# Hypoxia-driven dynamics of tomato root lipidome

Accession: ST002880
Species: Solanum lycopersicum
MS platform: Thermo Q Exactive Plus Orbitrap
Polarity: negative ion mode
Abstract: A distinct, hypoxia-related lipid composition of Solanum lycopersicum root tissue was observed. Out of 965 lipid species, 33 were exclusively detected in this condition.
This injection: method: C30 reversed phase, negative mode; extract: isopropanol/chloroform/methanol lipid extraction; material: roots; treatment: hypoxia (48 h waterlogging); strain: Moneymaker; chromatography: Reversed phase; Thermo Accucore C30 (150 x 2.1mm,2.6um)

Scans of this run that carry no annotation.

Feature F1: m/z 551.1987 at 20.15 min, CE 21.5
"#","mz","I"
"1","68.9941","7"
"2","112.9843","100"

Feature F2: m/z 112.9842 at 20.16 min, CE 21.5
"#","mz","I"
"1","68.9943","100"
"2","112.9843","10"

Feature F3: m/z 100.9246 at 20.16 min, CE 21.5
"#","mz","I"
"1","70.7567","5"
"2","100.9246","100"

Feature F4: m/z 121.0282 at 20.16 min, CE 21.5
"#","mz","I"
"1","52.9565","1"
"2","94.0283","3"
"3","121.0282","100"

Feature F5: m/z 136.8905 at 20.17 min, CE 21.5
"#","mz","I"
"1","50.9532","2"
"2","52.0187","2"
"3","93.0332","15"
"4","136.8905","100"

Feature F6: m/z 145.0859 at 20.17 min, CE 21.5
"#","mz","I"
"1","99.9245","6"
"2","100.9322","63"
"3","101.9324","6"
"4","115.9194","100"
"5","116.9195","10"

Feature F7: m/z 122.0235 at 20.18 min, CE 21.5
"#","mz","I"
"1","52.9797","6"
"2","72.0481","5"
"3","91.1260","5"
"4","94.0285","23"
"5","122.0233","100"

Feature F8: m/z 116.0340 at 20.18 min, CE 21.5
"#","mz","I"
"1","99.9243","100"
"2","100.9245","4"

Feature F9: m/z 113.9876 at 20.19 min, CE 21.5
"#","mz","I"
"1","68.9943","100"
"2","69.9976","91"
"3","97.9299","26"
"4","113.9874","20"

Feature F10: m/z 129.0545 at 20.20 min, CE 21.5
"#","mz","I"
"1","84.9371","32"
"2","85.0280","73"
"3","88.0389","33"
"4","99.9248","100"
"5","101.0230","35"
"6","129.0550","40"

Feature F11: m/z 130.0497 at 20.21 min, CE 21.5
"#","mz","I"
"1","87.0437","23"
"2","88.0389","40"
"3","113.9250","100"
"4","130.0499","8"

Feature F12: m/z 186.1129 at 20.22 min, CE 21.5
"#","mz","I"
"1","71.0235","10"
"2","125.0959","55"
"3","127.8883","2"
"4","139.8877","4"
"5","142.8967","12"
"6","158.8922","22"
"7","186.1128","100"

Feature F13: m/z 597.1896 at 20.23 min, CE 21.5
"#","mz","I"
"1","100.9322","12"
"2","112.9842","12"
"3","115.9193","36"
"4","158.9745","100"
"5","292.1635","4"

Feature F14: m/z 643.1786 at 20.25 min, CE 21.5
"#","mz","I"
"1","100.9322","16"
"2","115.9195","41"
"3","158.9745","100"

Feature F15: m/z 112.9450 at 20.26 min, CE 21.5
"#","mz","I"
"1","68.9942","100"

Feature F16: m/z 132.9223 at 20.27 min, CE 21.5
"#","mz","I"
"1","100.9322","8"
"2","115.9194","100"
"3","116.9195","5"
"4","132.9222","20"

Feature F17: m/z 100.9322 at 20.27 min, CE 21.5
"#","mz","I"
"1","99.9244","24"
"2","100.8975","1"
"3","100.9247","28"
"4","100.9322","100"

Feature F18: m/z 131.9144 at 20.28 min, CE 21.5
"#","mz","I"
"1","99.9244","9"
"2","100.9321","6"
"3","115.9194","100"

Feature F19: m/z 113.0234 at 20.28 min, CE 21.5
"#","mz","I"
"1","68.9943","100"

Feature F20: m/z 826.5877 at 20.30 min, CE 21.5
"#","mz","I"
"1","100.9322","16"
"2","115.9194","41"
"3","158.9745","100"

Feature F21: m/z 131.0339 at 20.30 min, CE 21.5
"#","mz","I"
"1","85.0644","10"
"2","87.0437","47"
"3","98.9377","6"
"4","99.9243","26"
"5","113.0230","6"
"6","113.9249","100"
"7","131.0337","14"

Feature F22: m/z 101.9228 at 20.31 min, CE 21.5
"#","mz","I"
"1","99.9244","100"
"2","101.9226","72"

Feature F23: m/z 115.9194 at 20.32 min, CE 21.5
"#","mz","I"
"1","69.5703","4"
"2","99.9243","12"
"3","115.9194","100"

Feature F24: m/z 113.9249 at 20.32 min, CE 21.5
"#","mz","I"
"1","59.0486","3"
"2","68.9943","57"
"3","69.9976","45"
"4","97.9299","12"
"5","113.9249","100"

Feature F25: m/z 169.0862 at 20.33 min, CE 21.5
"#","mz","I"
"1","71.0487","12"
"2","91.1264","4"
"3","97.0644","8"
"4","125.0598","9"
"5","125.0960","100"
"6","169.0861","38"

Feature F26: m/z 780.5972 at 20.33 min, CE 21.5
"#","mz","I"
"1","68.9943","9"
"2","112.9843","100"

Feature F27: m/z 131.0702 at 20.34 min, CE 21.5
"#","mz","I"
"1","81.9945","4"
"2","85.0644","15"
"3","87.0436","35"
"4","99.9244","43"
"5","113.0231","7"
"6","113.9249","100"
"7","131.0702","24"

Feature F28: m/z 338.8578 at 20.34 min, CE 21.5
"#","mz","I"
"1","163.1116","68"
"2","248.8256","100"

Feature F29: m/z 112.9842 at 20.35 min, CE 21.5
"#","mz","I"
"1","68.9943","100"
"2","112.9843","10"

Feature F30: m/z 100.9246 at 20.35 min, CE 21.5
"#","mz","I"
"1","99.9244","34"
"2","100.8986","1"
"3","100.9246","34"
"4","100.9322","100"
"5","100.9621","1"

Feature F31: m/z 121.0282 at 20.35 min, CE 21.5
"#","mz","I"
"1","70.8023","3"
"2","70.8063","5"
"3","83.4069","1"
"4","88.8266","1"
"5","94.0287","3"
"6","99.7497","2"
"7","102.2545","2"
"8","121.0282","100"

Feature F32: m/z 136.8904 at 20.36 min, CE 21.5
"#","mz","I"
"1","93.0332","18"
"2","136.8905","100"

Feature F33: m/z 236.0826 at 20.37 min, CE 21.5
"#","mz","I"
"1","91.9301","24"
"2","103.9190","20"
"3","107.9249","9"
"4","174.0087","22"
"5","176.0243","64"
"6","178.0402","100"
"7","190.9278","13"
"8","203.9408","18"
"9","204.9412","9"
"10","236.0837","18"

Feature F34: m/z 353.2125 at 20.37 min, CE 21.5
"#","mz","I"
"1","229.9002","3"
"2","353.2124","100"

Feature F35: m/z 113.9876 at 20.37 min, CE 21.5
"#","mz","I"
"1","68.9943","100"
"2","69.9976","91"
"3","97.9300","28"
"4","113.9876","27"

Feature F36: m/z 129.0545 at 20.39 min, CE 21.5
"#","mz","I"
"1","70.9466","17"
"2","84.9371","20"
"3","85.0283","100"
"4","99.9246","86"
"5","101.0232","25"
"6","129.0541","37"

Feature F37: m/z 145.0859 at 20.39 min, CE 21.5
"#","mz","I"
"1","99.9244","6"
"2","100.9322","39"
"3","101.9324","4"
"4","115.9194","100"
"5","116.9195","10"
"6","116.9273","5"

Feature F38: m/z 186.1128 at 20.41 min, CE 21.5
"#","mz","I"
"1","125.0959","59"
"2","127.8875","3"
"3","142.8971","13"
"4","158.8922","15"
"5","186.1128","100"

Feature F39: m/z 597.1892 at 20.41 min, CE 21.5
"#","mz","I"
"1","100.9322","17"
"2","112.9841","13"
"3","115.9194","46"
"4","158.9745","100"
"5","450.9772","4"

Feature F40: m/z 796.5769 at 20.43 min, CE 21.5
"#","mz","I"
"1","100.9322","14"
"2","115.9194","38"
"3","158.9745","100"

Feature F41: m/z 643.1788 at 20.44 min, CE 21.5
"#","mz","I"
"1","100.9322","26"
"2","115.9194","52"
"3","158.9745","100"

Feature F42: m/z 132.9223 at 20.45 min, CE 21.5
"#","mz","I"
"1","100.9323","9"
"2","115.9194","100"
"3","132.9223","19"

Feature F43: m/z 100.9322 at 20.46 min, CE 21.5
"#","mz","I"
"1","70.5422","1"
"2","100.9322","100"

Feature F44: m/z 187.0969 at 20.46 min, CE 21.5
"#","mz","I"
"1","113.9250","2"
"2","115.9193","2"
"3","125.0959","47"
"4","126.0993","3"
"5","142.8972","9"
"6","143.8979","12"
"7","158.8922","15"
"8","159.8929","20"
"9","169.0861","3"
"10","187.0969","100"

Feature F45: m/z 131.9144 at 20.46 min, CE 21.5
"#","mz","I"
"1","99.9243","7"
"2","100.9321","6"
"3","115.9194","100"

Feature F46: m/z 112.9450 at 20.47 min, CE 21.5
"#","mz","I"
"1","68.9943","100"

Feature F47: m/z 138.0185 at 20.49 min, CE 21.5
"#","mz","I"
"1","108.0202","12"
"2","138.0185","100"

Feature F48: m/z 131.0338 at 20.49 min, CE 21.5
"#","mz","I"
"1","73.0810","4"
"2","85.0644","12"
"3","87.0438","42"
"4","98.9375","5"
"5","99.9245","36"
"6","113.9249","100"
"7","131.0338","15"

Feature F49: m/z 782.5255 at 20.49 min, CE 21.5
"#","mz","I"
"1","100.9323","30"
"2","112.9845","9"
"3","115.9194","73"
"4","144.9223","100"
"5","144.9585","8"

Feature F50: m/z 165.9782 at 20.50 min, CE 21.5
"#","mz","I"
"1","52.1834","3"
"2","69.5801","48"
"3","97.2673","4"
"4","98.6710","3"
"5","101.3342","4"
"6","165.9782","100"

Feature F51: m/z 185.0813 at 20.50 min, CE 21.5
"#","mz","I"
"1","97.0645","10"
"2","123.0797","15"
"3","125.0956","26"
"4","140.8987","80"
"5","141.0911","72"
"6","141.1266","6"
"7","142.8517","6"
"8","156.8939","100"
"9","163.9462","6"
"10","185.0811","53"

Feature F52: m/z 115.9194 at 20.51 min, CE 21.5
"#","mz","I"
"1","99.9244","11"
"2","115.9194","100"

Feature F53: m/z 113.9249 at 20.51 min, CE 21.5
"#","mz","I"
"1","68.9943","38"
"2","69.9976","34"
"3","97.9299","12"
"4","113.9249","100"

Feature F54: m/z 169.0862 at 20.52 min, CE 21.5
"#","mz","I"
"1","71.0486","11"
"2","97.0644","6"
"3","125.0595","14"
"4","125.0958","100"
"5","169.0862","49"

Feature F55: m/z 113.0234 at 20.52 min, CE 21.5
"#","mz","I"
"1","68.9943","100"

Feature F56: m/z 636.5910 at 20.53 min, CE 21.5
"#","mz","I"
"1","265.2175","11"
"2","338.3432","2"
"3","339.3271","12"
"4","380.3534","2"
"5","382.3694","15"
"6","394.3691","17"
"7","600.5726","4"
"8","604.5687","3"
"9","618.5852","3"
"10","636.5941","100"

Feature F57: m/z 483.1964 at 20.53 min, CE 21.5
"#","mz","I"
"1","75.0747","7"
"2","97.9913","6"
"3","100.9326","16"
"4","115.9193","55"
"5","158.9745","100"
"6","174.8051","7"
"7","182.0353","7"
"8","389.8431","7"

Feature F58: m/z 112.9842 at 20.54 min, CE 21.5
"#","mz","I"
"1","68.9943","100"
"2","112.9843","9"

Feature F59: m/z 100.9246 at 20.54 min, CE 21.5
"#","mz","I"
"1","70.7585","6"
"2","100.9247","100"

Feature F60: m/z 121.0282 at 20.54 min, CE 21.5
"#","mz","I"
"1","94.0284","4"
"2","113.0946","1"
"3","121.0282","100"

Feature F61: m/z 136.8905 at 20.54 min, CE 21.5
"#","mz","I"
"1","76.0311","2"
"2","93.0332","12"
"3","93.0443","2"
"4","118.9591","2"
"5","136.8906","100"

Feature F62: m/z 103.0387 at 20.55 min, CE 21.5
"#","mz","I"
"1","57.0331","100"
"2","59.0488","17"
"3","99.9245","24"
"4","100.9243","54"
"5","103.0388","44"

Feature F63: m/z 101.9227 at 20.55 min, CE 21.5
"#","mz","I"
"1","99.9244","100"
"2","101.9227","81"

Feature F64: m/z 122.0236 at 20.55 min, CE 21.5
"#","mz","I"
"1","50.1223","8"
"2","53.7102","6"
"3","72.1311","6"
"4","80.6684","6"
"5","88.4430","7"
"6","94.0284","37"
"7","97.2660","28"
"8","122.0235","100"

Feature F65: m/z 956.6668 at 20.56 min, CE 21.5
"#","mz","I"
"1","68.9942","11"
"2","112.9843","100"

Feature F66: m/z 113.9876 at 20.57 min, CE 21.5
"#","mz","I"
"1","68.9943","100"
"2","69.9976","82"
"3","97.9300","29"
"4","113.9878","21"

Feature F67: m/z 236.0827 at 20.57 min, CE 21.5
"#","mz","I"
"1","91.9298","19"
"2","103.9187","16"
"3","118.8968","8"
"4","174.0089","33"
"5","176.0246","61"
"6","178.0400","100"
"7","203.9405","17"
"8","204.9402","21"
"9","226.8700","7"
"10","236.0829","29"

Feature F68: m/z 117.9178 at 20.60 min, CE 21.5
"#","mz","I"
"1","99.9244","100"
"2","100.9244","15"
"3","117.9179","38"

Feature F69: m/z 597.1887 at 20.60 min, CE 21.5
"#","mz","I"
"1","100.9323","15"
"2","112.9841","13"
"3","115.9194","41"
"4","158.9745","100"

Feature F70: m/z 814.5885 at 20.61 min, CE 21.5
"#","mz","I"
"1","100.9322","14"
"2","115.9194","36"
"3","158.9745","100"

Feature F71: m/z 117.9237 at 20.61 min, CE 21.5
"#","mz","I"
"1","99.9243","61"
"2","100.9244","10"
"3","101.9226","3"
"4","117.9273","100"

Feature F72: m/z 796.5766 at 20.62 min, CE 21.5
"#","mz","I"
"1","100.9322","14"
"2","115.9195","41"
"3","158.9745","100"

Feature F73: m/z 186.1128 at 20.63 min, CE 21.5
"#","mz","I"
"1","125.0959","49"
"2","142.8972","12"
"3","158.8922","15"
"4","169.0861","2"
"5","186.1128","100"

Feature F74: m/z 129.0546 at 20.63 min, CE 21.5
"#","mz","I"
"1","56.9256","20"
"2","71.0234","75"
"3","71.0275","33"
"4","73.0229","20"
"5","85.0281","76"
"6","99.9243","100"
"7","101.0231","28"
"8","129.0545","28"

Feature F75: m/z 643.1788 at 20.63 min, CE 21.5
"#","mz","I"
"1","100.9323","18"
"2","115.9194","47"
"3","158.9745","100"

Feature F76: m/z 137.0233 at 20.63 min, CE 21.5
"#","mz","I"
"1","93.0332","100"
"2","93.8615","8"
"3","108.0205","13"
"4","137.0235","87"

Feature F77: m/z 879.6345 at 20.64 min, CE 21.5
"#","mz","I"
"1","117.0776","15"
"2","158.9755","24"
"3","175.0943","13"
"4","521.7406","15"
"5","759.9764","15"
"6","843.6819","100"
"7","854.2877","15"
"8","879.6475","26"

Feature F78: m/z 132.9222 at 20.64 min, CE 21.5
"#","mz","I"
"1","100.9322","8"
"2","115.9194","100"
"3","116.9195","5"
"4","132.9223","20"

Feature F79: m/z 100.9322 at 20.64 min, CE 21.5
"#","mz","I"
"1","83.9293","1"
"2","100.9322","100"

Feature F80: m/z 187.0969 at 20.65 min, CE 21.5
"#","mz","I"
"1","115.9194","3"
"2","125.0959","47"
"3","126.0993","3"
"4","142.8975","8"
"5","143.8976","12"
"6","158.8920","14"
"7","159.8929","19"
"8","187.0969","100"

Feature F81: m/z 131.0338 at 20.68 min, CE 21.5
"#","mz","I"
"1","59.0124","5"
"2","85.0645","13"
"3","87.0438","28"
"4","98.9379","6"
"5","99.9243","33"
"6","113.9249","100"
"7","131.0338","10"

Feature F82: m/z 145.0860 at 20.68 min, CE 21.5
"#","mz","I"
"1","69.0310","27"
"2","99.9241","6"
"3","100.9322","67"
"4","101.9324","7"
"5","115.9194","100"
"6","116.9195","10"
"7","116.9274","5"

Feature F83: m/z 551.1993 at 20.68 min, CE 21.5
"#","mz","I"
"1","68.9943","12"
"2","112.9842","100"

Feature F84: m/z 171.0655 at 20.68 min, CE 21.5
"#","mz","I"
"1","50.9659","10"
"2","60.0919","11"
"3","71.0461","54"
"4","96.9075","9"
"5","109.0641","13"
"6","110.0525","9"
"7","111.0805","11"
"8","127.0751","100"
"9","127.1113","16"
"10","171.0656","68"

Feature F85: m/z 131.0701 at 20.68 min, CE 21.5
"#","mz","I"
"1","59.0123","7"
"2","85.0643","11"
"3","87.0437","38"
"4","98.9379","6"
"5","99.9244","40"
"6","113.9249","100"
"7","131.0703","24"

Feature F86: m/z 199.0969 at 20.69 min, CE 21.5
"#","mz","I"
"1","155.0702","15"
"2","155.1066","82"
"3","155.8921","15"
"4","156.8938","67"
"5","166.8900","52"
"6","169.8011","14"
"7","199.0969","100"

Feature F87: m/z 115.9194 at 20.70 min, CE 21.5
"#","mz","I"
"1","69.5670","1"
"2","69.5712","4"
"3","99.9243","12"
"4","115.9194","100"

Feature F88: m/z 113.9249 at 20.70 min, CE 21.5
"#","mz","I"
"1","68.9943","49"
"2","69.9976","43"
"3","97.9300","13"
"4","113.9249","100"

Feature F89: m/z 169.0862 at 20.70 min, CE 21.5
"#","mz","I"
"1","71.0487","10"
"2","97.0646","5"
"3","125.0595","7"
"4","125.0960","100"
"5","169.0860","39"

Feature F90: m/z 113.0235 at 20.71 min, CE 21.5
"#","mz","I"
"1","68.9943","100"

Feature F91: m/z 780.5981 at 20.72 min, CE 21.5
"#","mz","I"
"1","68.9942","11"
"2","112.9842","100"

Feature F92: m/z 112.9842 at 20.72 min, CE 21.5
"#","mz","I"
"1","68.9943","100"
"2","112.9843","10"

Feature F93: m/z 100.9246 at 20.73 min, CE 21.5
"#","mz","I"
"1","99.9244","32"
"2","100.9246","35"
"3","100.9322","100"
"4","100.9630","1"

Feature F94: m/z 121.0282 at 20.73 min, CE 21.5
"#","mz","I"
"1","55.9751","1"
"2","94.0282","2"
"3","121.0282","100"

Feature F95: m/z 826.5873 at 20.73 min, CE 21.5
"#","mz","I"
"1","100.9322","15"
"2","115.9194","37"
"3","158.9745","100"

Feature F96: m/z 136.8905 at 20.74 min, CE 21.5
"#","mz","I"
"1","55.0768","2"
"2","93.0332","23"
"3","135.0144","3"
"4","136.8905","100"

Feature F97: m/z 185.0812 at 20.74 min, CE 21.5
"#","mz","I"
"1","71.0114","35"
"2","119.9738","8"
"3","123.0803","9"
"4","125.0957","29"
"5","127.8886","7"
"6","140.8987","74"
"7","141.0908","81"
"8","156.8939","100"
"9","185.0812","58"

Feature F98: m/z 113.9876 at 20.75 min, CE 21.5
"#","mz","I"
"1","57.0331","4"
"2","68.9943","100"
"3","69.9976","83"
"4","97.9300","24"
"5","113.9876","17"

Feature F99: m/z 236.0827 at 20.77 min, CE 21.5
"#","mz","I"
"1","91.9301","21"
"2","103.9188","15"
"3","107.9251","7"
"4","133.9769","7"
"5","174.0092","22"
"6","176.0246","70"
"7","178.0400","100"
"8","203.9404","11"
"9","204.9408","12"
"10","236.0854","12"

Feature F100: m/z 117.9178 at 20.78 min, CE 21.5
"#","mz","I"
"1","99.9244","100"
"2","100.9244","15"
"3","101.9227","5"
"4","117.9179","39"
